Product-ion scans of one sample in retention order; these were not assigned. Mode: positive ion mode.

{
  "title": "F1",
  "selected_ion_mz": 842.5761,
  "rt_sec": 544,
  "masses": [146.983,184.075,657.466,657.502,658.502,659.494,660.505,661.520,783.494,784.490],
  "heights": [26,100,17,17,15,75,33,17,41,23]
}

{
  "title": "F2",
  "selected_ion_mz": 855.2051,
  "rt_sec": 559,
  "masses": [146.984,184.074,223.061,355.067,356.076,357.072,371.100,671.498,795.494,855.207],
  "heights": [1,2,1,2,1,1,1,1,1,100]
}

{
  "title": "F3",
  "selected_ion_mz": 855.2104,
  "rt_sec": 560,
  "masses": [184.075,299.066,301.060,355.072,356.070,357.072,671.502,672.504,795.493,855.210],
  "heights": [3,1,1,4,2,2,2,2,1,100]
}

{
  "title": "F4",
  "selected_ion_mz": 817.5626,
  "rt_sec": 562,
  "masses": [184.073,185.077,239.096,299.063,355.067,356.069,633.483,757.479,769.479,806.575],
  "heights": [100,6,7,7,13,5,5,4,7,7]
}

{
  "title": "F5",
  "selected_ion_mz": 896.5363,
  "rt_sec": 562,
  "masses": [146.983,184.076,623.518,645.486,646.481,769.483,770.487,828.554,829.556,830.551],
  "heights": [43,39,14,100,47,68,28,82,37,19]
}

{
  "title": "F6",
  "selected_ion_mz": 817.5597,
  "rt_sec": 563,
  "masses": [146.982,184.073,185.077,355.068,633.481,645.481,757.480,769.475,806.568,807.564],
  "heights": [5,100,5,7,5,7,4,6,10,4]
}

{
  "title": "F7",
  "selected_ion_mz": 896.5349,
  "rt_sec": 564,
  "masses": [146.982,184.075,623.495,645.488,646.488,647.498,769.469,770.493,828.545,829.546],
  "heights": [72,34,16,95,53,13,67,14,100,45]
}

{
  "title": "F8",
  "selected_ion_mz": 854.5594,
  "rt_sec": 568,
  "masses": [146.984,164.995,184.075,649.504,671.397,671.502,672.497,673.500,795.482,796.492],
  "heights": [100,19,62,16,16,86,47,20,48,38]
}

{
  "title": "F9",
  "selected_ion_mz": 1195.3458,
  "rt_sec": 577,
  "masses": [184.077,780.545,802.540,803.553,806.552,806.597,807.577,828.545,829.529,829.562],
  "heights": [100,15,34,18,19,22,20,63,27,27]
}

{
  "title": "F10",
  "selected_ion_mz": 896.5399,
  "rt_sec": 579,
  "masses": [146.985,623.509,645.481,646.488,647.482,769.477,770.480,828.547,829.550,830.558],
  "heights": [46,19,94,42,15,92,39,100,54,23]
}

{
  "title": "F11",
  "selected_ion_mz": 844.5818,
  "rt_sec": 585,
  "masses": [146.982,184.074,327.288,659.494,660.500,661.514,662.525,785.514,786.517,844.589],
  "heights": [33,46,9,9,9,100,52,52,29,29]
}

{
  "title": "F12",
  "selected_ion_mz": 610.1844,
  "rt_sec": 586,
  "masses": [167.056,239.094,240.094,285.011,286.005,299.065,303.022,355.069,356.066,357.074],
  "heights": [53,100,29,70,27,79,34,97,48,28]
}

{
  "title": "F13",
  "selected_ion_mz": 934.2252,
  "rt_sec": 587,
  "masses": [184.073,929.218,930.099,930.230,931.228,931.989,932.224,934.227],
  "heights": [3,3,5,48,100,2,71,19]
}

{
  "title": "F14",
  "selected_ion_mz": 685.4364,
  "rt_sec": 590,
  "masses": [120.970,681.114,683.457,685.433],
  "heights": [1,1,1,100]
}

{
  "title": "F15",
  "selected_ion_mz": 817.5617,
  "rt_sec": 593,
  "masses": [146.984,153.141,184.074,185.077,645.486,757.480,769.483,806.573,807.568,817.551],
  "heights": [7,5,100,5,8,7,9,11,6,5]
}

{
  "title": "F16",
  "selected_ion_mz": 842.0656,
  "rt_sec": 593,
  "masses": [184.074,659.507,661.514,662.526,671.510,783.510,785.513,786.522,828.556,829.549],
  "heights": [69,22,80,21,21,25,100,35,32,21]
}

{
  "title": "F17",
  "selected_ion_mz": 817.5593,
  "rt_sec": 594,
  "masses": [146.984,184.075,185.079,633.483,645.485,757.488,769.474,806.571,807.576,817.559],
  "heights": [7,100,5,7,10,6,9,14,6,6]
}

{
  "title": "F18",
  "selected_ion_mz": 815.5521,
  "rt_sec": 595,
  "masses": [146.983,184.075,185.079,633.488,645.490,646.498,757.478,769.476,806.571,807.585],
  "heights": [8,100,6,7,10,5,6,11,11,7]
}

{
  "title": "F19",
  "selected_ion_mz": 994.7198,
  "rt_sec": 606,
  "masses": [146.982,184.075,645.465,673.494,828.560,829.557,854.581,855.581,991.178,994.715],
  "heights": [6,12,7,7,11,8,7,9,7,100]
}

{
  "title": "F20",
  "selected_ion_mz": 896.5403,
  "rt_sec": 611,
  "masses": [146.983,623.503,645.485,646.489,647.485,769.481,770.482,828.555,829.560,830.565],
  "heights": [46,21,95,36,13,72,36,100,59,15]
}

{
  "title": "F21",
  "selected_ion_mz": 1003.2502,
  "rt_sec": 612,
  "masses": [299.062,300.064,355.072,356.076,357.068,359.027,371.102,373.095,429.091,1003.252],
  "heights": [2,2,5,3,2,2,2,1,2,100]
}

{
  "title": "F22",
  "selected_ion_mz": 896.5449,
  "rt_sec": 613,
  "masses": [146.984,623.503,645.487,646.492,647.479,769.480,770.484,828.559,829.560,830.557],
  "heights": [44,16,96,38,10,83,36,100,62,21]
}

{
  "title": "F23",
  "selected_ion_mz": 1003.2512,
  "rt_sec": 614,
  "masses": [299.066,355.069,356.072,357.068,359.028,371.102,372.099,373.091,429.092,1003.252],
  "heights": [3,6,4,3,3,3,2,2,2,100]
}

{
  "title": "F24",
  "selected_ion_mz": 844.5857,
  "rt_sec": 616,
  "masses": [146.983,184.075,659.503,661.519,662.524,663.521,783.498,785.517,786.513,844.576],
  "heights": [36,53,15,100,36,11,11,48,19,20]
}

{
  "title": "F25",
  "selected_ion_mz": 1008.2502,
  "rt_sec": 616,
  "masses": [1003.222,1003.263,1004.052,1004.252,1004.953,1005.249,1006.254,1008.251],
  "heights": [3,5,3,66,2,100,76,20]
}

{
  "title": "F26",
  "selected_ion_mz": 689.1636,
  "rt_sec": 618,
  "masses": [167.062,184.076,239.095,302.058,359.037,360.024,361.022,431.080,549.493,689.162],
  "heights": [7,14,9,7,10,7,21,10,8,100]
}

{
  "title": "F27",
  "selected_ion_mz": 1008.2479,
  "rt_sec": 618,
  "masses": [1003.241,1004.252,1004.951,1005.248,1005.997,1006.099,1006.247,1008.248],
  "heights": [6,62,3,100,3,6,67,21]
}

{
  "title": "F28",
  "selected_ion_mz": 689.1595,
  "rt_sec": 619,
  "masses": [95.091,167.058,184.074,239.092,355.045,355.072,430.087,431.087,549.478,689.154],
  "heights": [7,8,18,6,10,10,7,9,14,100]
}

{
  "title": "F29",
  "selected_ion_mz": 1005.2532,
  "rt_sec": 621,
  "masses": [357.038,371.105,404.048,448.117,621.499,802.471,804.560,1003.257,1003.398,1005.255],
  "heights": [4,4,3,3,5,3,5,100,4,99]
}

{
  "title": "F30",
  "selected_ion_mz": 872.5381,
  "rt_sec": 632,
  "masses": [146.983,599.495,621.482,622.489,687.540,745.480,746.481,804.553,805.556,806.547],
  "heights": [54,12,83,35,19,60,38,100,40,12]
}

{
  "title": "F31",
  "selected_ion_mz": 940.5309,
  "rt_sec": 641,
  "masses": [146.985,600.511,621.491,622.471,745.482,746.482,804.473,804.550,805.563,806.563],
  "heights": [44,14,65,20,49,38,26,100,47,14]
}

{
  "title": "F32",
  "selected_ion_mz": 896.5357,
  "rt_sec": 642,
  "masses": [146.983,623.504,645.485,646.489,647.497,769.479,770.487,828.551,829.551,830.555],
  "heights": [55,22,100,40,15,69,29,100,59,16]
}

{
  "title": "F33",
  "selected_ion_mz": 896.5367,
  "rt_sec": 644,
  "masses": [146.983,623.505,645.483,646.486,769.475,770.462,771.474,828.550,829.556,830.559],
  "heights": [51,17,66,48,61,27,12,100,46,21]
}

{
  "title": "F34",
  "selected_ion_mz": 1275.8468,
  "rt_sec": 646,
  "masses": [804.549,805.557,806.508,806.552,828.559,829.562,830.563,854.560,872.519,872.552],
  "heights": [100,50,10,11,61,40,17,10,13,16]
}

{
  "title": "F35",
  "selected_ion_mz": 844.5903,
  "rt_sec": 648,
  "masses": [146.983,184.076,659.505,660.516,661.519,662.516,783.491,785.509,786.519,844.583],
  "heights": [48,58,39,13,100,46,16,34,16,23]
}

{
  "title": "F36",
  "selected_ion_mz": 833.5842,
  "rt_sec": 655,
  "masses": [146.982,184.073,646.489,647.494,648.502,770.479,771.486,772.491,829.549,830.558],
  "heights": [40,100,24,26,13,11,13,7,11,14]
}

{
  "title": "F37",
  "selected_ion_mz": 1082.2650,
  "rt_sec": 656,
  "masses": [745.486,1077.270,1078.008,1078.073,1078.266,1079.259,1080.261,1082.261],
  "heights": [2,12,4,5,65,100,79,29]
}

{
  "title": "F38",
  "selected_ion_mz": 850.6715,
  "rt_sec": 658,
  "masses": [146.983,184.073,649.508,650.518,671.500,672.503,782.566,795.495,796.519,850.669],
  "heights": [81,73,17,11,100,22,19,33,11,88]
}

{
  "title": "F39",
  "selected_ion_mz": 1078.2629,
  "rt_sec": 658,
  "masses": [167.054,355.058,356.066,357.062,358.066,359.031,360.030,804.562,805.550,1078.262],
  "heights": [3,5,5,4,4,3,4,9,6,100]
}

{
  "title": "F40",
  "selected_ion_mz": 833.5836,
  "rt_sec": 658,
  "masses": [146.983,184.074,646.485,647.494,648.498,770.478,771.483,829.554,830.563,831.564],
  "heights": [35,100,32,31,14,14,16,10,14,9]
}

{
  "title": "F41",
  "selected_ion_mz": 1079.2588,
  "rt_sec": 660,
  "masses": [184.082,355.072,356.069,373.091,804.519,805.550,1076.951,1077.067,1077.263,1079.268],
  "heights": [5,4,6,5,13,17,5,6,100,92]
}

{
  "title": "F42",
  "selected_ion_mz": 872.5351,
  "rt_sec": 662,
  "masses": [146.981,599.495,621.480,622.487,623.489,745.473,746.479,804.545,805.552,806.558],
  "heights": [52,15,72,38,9,56,26,100,47,12]
}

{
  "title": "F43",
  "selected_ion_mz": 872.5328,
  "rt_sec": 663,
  "masses": [146.982,599.499,621.481,622.484,623.493,745.477,746.475,804.549,805.549,806.552],
  "heights": [56,18,84,26,12,69,27,100,49,19]
}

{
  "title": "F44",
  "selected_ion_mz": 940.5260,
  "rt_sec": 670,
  "masses": [146.982,621.426,621.491,622.490,745.481,746.482,804.539,805.558,806.529,806.557],
  "heights": [42,23,59,30,68,39,100,53,14,15]
}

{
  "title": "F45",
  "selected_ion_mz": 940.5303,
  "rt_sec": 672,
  "masses": [146.981,621.487,622.479,745.473,746.468,804.368,804.553,805.509,805.566,806.560],
  "heights": [35,50,17,62,23,10,100,21,46,20]
}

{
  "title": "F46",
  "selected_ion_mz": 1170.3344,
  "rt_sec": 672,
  "masses": [146.984,184.074,728.522,729.519,745.479,754.540,804.560,805.556,828.555,829.558],
  "heights": [21,100,34,21,25,30,65,33,22,18]
}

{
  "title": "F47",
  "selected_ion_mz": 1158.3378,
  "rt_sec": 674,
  "masses": [146.983,184.076,621.496,669.451,728.527,729.522,745.470,782.553,804.559,805.554],
  "heights": [13,100,15,10,39,15,11,17,47,28]
}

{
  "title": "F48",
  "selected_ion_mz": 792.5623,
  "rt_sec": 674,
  "masses": [146.982,184.075,185.077,621.483,728.519,735.528,745.486,782.570,783.573,792.558],
  "heights": [12,100,7,7,5,6,6,9,7,4]
}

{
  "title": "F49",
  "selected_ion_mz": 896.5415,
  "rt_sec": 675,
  "masses": [146.984,645.488,646.488,647.500,769.474,770.490,771.488,828.552,829.547,830.561],
  "heights": [70,95,42,23,69,36,24,100,61,41]
}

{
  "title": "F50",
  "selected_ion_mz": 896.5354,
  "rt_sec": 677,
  "masses": [146.982,645.480,646.479,647.492,769.470,770.473,771.488,828.550,829.548,830.556],
  "heights": [52,72,39,28,68,37,23,100,56,44]
}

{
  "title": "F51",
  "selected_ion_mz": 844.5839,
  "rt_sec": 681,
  "masses": [146.981,184.072,659.500,660.499,661.514,662.519,783.488,784.494,785.507,844.585],
  "heights": [75,58,75,49,100,55,26,31,64,47]
}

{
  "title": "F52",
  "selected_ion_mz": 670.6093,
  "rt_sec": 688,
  "masses": [311.299,670.609],
  "heights": [1,100]
}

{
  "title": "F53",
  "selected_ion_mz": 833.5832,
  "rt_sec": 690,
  "masses": [146.982,184.074,625.514,646.482,647.494,648.498,771.487,772.488,830.563,831.568],
  "heights": [100,96,22,36,91,55,45,31,40,26]
}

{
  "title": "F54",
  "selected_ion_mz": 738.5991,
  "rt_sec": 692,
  "masses": [146.983,184.072,186.081,535.467,557.441,670.478,670.610,671.609,672.615,681.455],
  "heights": [20,40,9,6,6,7,100,50,17,10]
}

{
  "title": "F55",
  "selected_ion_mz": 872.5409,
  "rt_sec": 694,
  "masses": [146.984,599.497,621.486,622.486,623.484,745.475,746.485,804.550,805.559,806.559],
  "heights": [52,14,82,35,10,55,33,100,47,11]
}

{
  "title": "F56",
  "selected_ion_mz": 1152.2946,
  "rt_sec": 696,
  "masses": [146.979,184.073,371.102,621.490,669.448,728.513,745.456,804.543,830.571,1152.281],
  "heights": [12,34,9,10,11,15,8,29,8,100]
}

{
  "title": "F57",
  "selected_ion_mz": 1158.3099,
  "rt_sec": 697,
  "masses": [184.073,728.516,729.525,754.546,782.561,804.554,805.551,1154.279,1155.280,1156.282],
  "heights": [59,65,21,28,36,100,45,57,51,35]
}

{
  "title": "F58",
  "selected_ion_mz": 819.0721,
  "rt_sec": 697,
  "masses": [146.982,184.074,621.486,645.485,745.469,754.538,769.464,804.544,805.546,816.549],
  "heights": [23,100,11,11,15,16,10,26,12,15]
}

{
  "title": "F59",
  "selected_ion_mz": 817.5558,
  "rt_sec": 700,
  "masses": [146.983,184.073,621.492,645.476,745.467,757.455,771.473,804.550,805.564,817.551],
  "heights": [17,100,10,9,10,9,9,30,10,11]
}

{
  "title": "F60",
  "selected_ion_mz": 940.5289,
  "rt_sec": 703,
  "masses": [146.986,599.502,621.479,622.478,745.478,746.481,802.532,804.550,805.554,806.572],
  "heights": [28,13,62,30,63,19,12,100,38,15]
}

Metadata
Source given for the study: animalia
Acquired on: maXis
Preparation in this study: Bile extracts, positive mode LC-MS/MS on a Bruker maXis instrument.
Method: positive mode LC-MS/MS, maXis
Material: bile
Dataset: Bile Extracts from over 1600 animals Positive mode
